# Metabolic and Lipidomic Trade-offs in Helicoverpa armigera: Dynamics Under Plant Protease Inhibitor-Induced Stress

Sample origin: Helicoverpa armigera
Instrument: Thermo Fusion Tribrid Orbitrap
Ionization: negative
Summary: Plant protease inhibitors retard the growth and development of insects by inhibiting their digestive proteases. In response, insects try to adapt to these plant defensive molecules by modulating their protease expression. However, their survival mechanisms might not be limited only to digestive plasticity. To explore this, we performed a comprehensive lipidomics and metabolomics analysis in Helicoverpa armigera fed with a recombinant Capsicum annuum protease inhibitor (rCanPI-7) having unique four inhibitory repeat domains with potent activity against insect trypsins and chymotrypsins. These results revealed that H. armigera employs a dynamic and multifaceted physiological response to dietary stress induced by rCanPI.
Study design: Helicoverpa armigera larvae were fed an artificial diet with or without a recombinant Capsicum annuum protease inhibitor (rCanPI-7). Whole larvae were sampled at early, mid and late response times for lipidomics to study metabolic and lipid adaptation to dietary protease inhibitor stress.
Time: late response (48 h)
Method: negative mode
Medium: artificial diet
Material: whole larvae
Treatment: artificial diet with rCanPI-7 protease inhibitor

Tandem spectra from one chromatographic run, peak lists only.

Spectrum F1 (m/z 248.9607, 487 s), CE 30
strong (>30%): 112.9855
medium (5-30%): 173.4879
weak (<5%): 112.4787 135.1182 205.7934

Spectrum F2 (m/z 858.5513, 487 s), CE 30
strong (>30%): 279.2325 281.2482 293.2125
medium (5-30%): 80.0548 102.9143 291.1967 443.8614 504.3126 591.2068 714.9922

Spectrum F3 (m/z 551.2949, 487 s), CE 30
strong (>30%): 493.3359
medium (5-30%): 217.2115 505.3464 551.2966
weak (<5%): 158.0583 419.9233 523.7081

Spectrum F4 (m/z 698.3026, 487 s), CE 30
strong (>30%): 494.3392
medium (5-30%): 493.3372 562.3282
weak (<5%): 197.7747 406.2587 496.7208 543.7635

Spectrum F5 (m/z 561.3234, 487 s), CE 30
strong (>30%): 493.3360
weak (<5%): 96.9600 311.2956

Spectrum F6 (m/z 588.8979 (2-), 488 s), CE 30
strong (>30%): 112.9855 180.9729 248.9606
medium (5-30%): 173.4853 316.9479
weak (<5%): 76.6702 83.4766 92.7857 93.0102 93.8094 97.5940 128.5898 130.4742 173.5954 188.5831 189.1877 217.5366 231.3470 233.8127 374.8339 485.2581 509.7001 619.9137 689.5650

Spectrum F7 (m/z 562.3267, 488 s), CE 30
strong (>30%): 494.3391
weak (<5%): 96.9597 312.2989 482.3133 493.3360

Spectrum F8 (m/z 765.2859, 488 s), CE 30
strong (>30%): 493.3359
medium (5-30%): 561.3245
weak (<5%): 88.0202 112.9854 134.8674 384.4307 668.9848

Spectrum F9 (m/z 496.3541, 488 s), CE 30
strong (>30%): 96.9599 98.9556
medium (5-30%): 83.9812 189.1626 198.9768 245.7854 262.9548 409.4725

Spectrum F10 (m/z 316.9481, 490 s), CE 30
strong (>30%): 112.9855
weak (<5%): 173.4849

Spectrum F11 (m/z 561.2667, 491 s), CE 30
strong (>30%): 493.3360
medium (5-30%): 311.2957 561.2670
weak (<5%): 96.9599 481.3095

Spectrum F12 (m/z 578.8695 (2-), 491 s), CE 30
strong (>30%): 102.9567 173.4858 238.9317 493.3361
medium (5-30%): 75.8506 80.0444 82.3605 104.7979 106.5206 112.9855 125.4882 126.4654 148.4653 170.9439 212.5663 248.9603 249.4941 257.1631 306.9191 346.7738 384.7529 408.8535 419.9337 732.3525 1013.3796 1088.1932

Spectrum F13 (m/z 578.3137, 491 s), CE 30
strong (>30%): 148.8321 493.3362
medium (5-30%): 90.9134 96.9598 101.0232 103.8798 148.8204 148.8443 154.0766 494.3374 578.3147

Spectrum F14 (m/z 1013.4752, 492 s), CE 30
strong (>30%): 152.9957 279.2325 591.2134 945.4890
medium (5-30%): 89.0068 217.0204 230.8888 308.0291 312.3204 402.7136 409.9446 437.7300 488.2385 524.2502 542.9151 558.2715 646.0198

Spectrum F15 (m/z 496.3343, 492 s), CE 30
strong (>30%): 96.9601 98.9558 182.8777 232.9199 261.0688 309.8173 363.6782

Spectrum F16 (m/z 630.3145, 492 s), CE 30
strong (>30%): 494.3391
medium (5-30%): 493.3376
weak (<5%): 201.1137 237.8084 340.9231 359.2552 376.2513 562.3240 575.6496 587.9806

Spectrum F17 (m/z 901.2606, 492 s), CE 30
strong (>30%): 493.3365 561.3229
medium (5-30%): 82.0420 83.0821 146.0198 326.6588 472.8515 482.2427 745.1332

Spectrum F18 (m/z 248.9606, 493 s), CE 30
strong (>30%): 112.9855
medium (5-30%): 173.4889
weak (<5%): 81.5658 141.6677 144.1289

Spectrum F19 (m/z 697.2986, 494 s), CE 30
strong (>30%): 493.3361
medium (5-30%): 561.3221
weak (<5%): 493.2943

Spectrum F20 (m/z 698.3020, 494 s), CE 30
strong (>30%): 494.3391
medium (5-30%): 75.0241 130.9133 317.8197 407.8164 493.3386 494.3744

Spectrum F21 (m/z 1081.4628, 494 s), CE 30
strong (>30%): 152.9957 409.8963 591.2116 945.4857
medium (5-30%): 109.0885 142.9360 151.9298 250.8150 368.1802 541.3345 665.2507

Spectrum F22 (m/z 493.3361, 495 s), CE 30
strong (>30%): 493.3361
medium (5-30%): 96.9600

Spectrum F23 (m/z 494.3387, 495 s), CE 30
strong (>30%): 494.3392
medium (5-30%): 96.9600
weak (<5%): 173.4876

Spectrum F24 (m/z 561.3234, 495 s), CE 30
strong (>30%): 493.3360
medium (5-30%): 311.2957
weak (<5%): 96.9601 481.3094

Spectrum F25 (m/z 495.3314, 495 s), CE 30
strong (>30%): 96.9599 98.9559
medium (5-30%): 105.1182 123.8471 152.0456 162.1495 281.0383 382.0500

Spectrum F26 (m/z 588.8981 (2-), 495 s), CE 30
strong (>30%): 112.9855 180.9730 248.9607
medium (5-30%): 173.4885 316.9476
weak (<5%): 90.9082 95.3144 95.3619 110.4905 250.4885 262.6926 272.1379 297.9710 356.2452 482.1201 507.7588 671.7607 778.4085 848.6483

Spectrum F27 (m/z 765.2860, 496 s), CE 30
strong (>30%): 493.3360
medium (5-30%): 561.3245
weak (<5%): 199.0398 433.1641

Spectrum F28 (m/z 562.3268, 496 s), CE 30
strong (>30%): 494.3392
medium (5-30%): 311.2946 312.2988
weak (<5%): 96.9596 337.9867 482.3126 493.3365 494.3812 538.0618

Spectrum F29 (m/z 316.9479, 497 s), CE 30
strong (>30%): 112.9855

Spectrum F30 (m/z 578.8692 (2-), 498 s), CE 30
strong (>30%): 102.9567 173.4858 238.9315 493.3365
medium (5-30%): 76.3356 79.4135 80.1086 93.1939 93.3875 112.9852 126.7333 144.5950 152.8996 170.7289 170.9441 173.4940 180.9724 209.0597 248.9605 300.4536 306.9193 370.4046 408.7190 551.6990 606.6810 921.9935 1118.4662 1133.2307

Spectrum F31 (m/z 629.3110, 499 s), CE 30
strong (>30%): 493.3362
weak (<5%): 493.2945 549.6816 561.3241 596.9222

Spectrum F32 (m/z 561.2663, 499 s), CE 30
strong (>30%): 493.3360
medium (5-30%): 311.2958 481.3090 561.2669
weak (<5%): 96.9598

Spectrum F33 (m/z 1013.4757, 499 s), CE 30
strong (>30%): 152.9957 591.2097 945.4869
medium (5-30%): 82.9234 127.9070 152.9895 215.1392 245.8689 279.2330 409.9803 412.9427 757.9352 1003.0120

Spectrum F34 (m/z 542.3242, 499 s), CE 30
strong (>30%): 542.3240
medium (5-30%): 121.0738 126.9047 180.8460 198.9764 215.0168 227.8453 283.0878 322.3936 325.3117 326.2975 326.3149 349.3622 402.9918 516.1705
weak (<5%): 88.0057

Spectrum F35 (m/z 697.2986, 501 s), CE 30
strong (>30%): 493.3359
medium (5-30%): 561.3224
weak (<5%): 88.9545 145.9969 148.8435 179.9230 186.1368 256.1716 311.3216

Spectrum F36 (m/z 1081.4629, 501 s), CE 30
strong (>30%): 591.2103 665.2464 857.0577 945.4880
medium (5-30%): 123.8523 175.2039 179.1620 406.7730 466.9980 503.5653 629.4106 885.4221 1032.2905

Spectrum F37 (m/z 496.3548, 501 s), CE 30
strong (>30%): 496.3578
medium (5-30%): 78.9458 98.9559 148.8135 148.8194 148.8250 148.8308 148.8379 148.8433 148.8491 148.8662 150.1499 319.2884
weak (<5%): 112.0174 219.2130

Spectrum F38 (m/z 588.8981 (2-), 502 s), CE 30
strong (>30%): 112.9855 180.9731 248.9606
medium (5-30%): 173.4911 316.9484
weak (<5%): 88.9488 95.8170 98.8974 107.2657 163.3660 177.1688 191.4311 222.6024 247.5967 256.1757 263.4043 753.3467

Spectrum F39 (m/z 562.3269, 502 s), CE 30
strong (>30%): 494.3391
medium (5-30%): 311.2961 312.2990
weak (<5%): 90.0921 96.9598 110.1465 115.0337 131.1225 147.9473 153.8889 220.1866 231.0145 407.5013 471.8687 482.3127 492.8930

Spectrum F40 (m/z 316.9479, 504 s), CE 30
strong (>30%): 112.9855
weak (<5%): 173.4833

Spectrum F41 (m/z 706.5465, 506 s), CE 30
strong (>30%): 706.5449
medium (5-30%): 89.0516 93.9544 127.0515 128.0548 145.0620 145.0968 183.9846 185.0692 235.7900 281.2500 282.2524 337.2231 344.3107 406.2820 423.2878 424.2923 425.3015 426.3080 439.5192 445.9310 489.8528

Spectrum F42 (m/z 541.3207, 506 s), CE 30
strong (>30%): 325.3115 541.3206
weak (<5%): 127.8525 150.8416 158.9205 177.1050 431.3810 446.4507 468.9439

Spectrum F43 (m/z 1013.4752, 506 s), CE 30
strong (>30%): 152.9957 591.2104 945.4875
medium (5-30%): 77.9170 88.0976 244.2163 261.7728 277.0549 279.2327 284.3527 368.1758 407.0053 574.0255

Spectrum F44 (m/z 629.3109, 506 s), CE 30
strong (>30%): 493.3360
medium (5-30%): 561.3237
weak (<5%): 87.9746 102.0589 310.3652 311.2224 404.3482 491.2006 493.2951 514.4644 526.7755 536.1546 570.7117 607.2374

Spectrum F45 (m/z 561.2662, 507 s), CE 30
strong (>30%): 493.3361
medium (5-30%): 96.9598 311.2955 481.3094 561.2668
weak (<5%): 493.2944

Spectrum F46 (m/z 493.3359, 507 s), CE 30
strong (>30%): 493.3360
medium (5-30%): 96.9600

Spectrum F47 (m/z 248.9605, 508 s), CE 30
strong (>30%): 112.9856
medium (5-30%): 173.4912
weak (<5%): 91.8510 93.9502 102.3075 112.1944 173.4821 246.9286

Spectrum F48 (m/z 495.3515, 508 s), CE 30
strong (>30%): 495.3463
medium (5-30%): 98.9556
weak (<5%): 96.9599 282.9823 302.3388 368.2724 383.1907

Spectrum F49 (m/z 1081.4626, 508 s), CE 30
strong (>30%): 152.9954 591.2117 945.4886
medium (5-30%): 96.0971 137.9121 437.2485 555.6641 654.9194 665.2476 837.6216

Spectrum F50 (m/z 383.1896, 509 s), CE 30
strong (>30%): 116.9284 383.1897
medium (5-30%): 84.9386 99.9257 100.9335 321.1890 339.1998
weak (<5%): 337.1830 365.1776

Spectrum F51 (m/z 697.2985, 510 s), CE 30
strong (>30%): 493.3361
medium (5-30%): 148.8295 561.3250
weak (<5%): 111.0220 629.0862 689.8859
